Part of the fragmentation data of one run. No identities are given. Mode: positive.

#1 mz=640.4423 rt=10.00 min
main peaks (above 20% of base peak): 640.4426
other peaks (below 20%): 638.3984

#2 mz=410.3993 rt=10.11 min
main peaks (above 20% of base peak): 130.1233	144.1393	158.1537	172.1683	186.1857	228.2320	242.2484	256.2652	410.3995
other peaks (below 20%): 159.1569	200.1992	210.2217	214.2172	229.2363

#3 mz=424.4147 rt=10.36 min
main peaks (above 20% of base peak): 158.1541	172.1695	200.2011	228.2313	242.2477	424.4138
other peaks (below 20%): 144.1389	159.1568	186.1827	214.2159	243.2524	284.2923	290.2501	422.4045

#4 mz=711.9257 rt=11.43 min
main peaks (above 20% of base peak): 647.4222	648.4247	691.4155	691.9154	692.4090
other peaks (below 20%): 591.3615	649.4278	662.4475	663.4570	664.3150	692.9166	693.4175	700.4199	704.3529

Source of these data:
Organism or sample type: Mus musculus
Instrument: impact
Preparation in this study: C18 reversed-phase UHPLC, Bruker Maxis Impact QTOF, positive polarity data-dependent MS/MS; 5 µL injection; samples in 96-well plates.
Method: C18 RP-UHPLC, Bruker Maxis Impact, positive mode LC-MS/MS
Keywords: GNPS, Metabolomics, mus musculus
Accession: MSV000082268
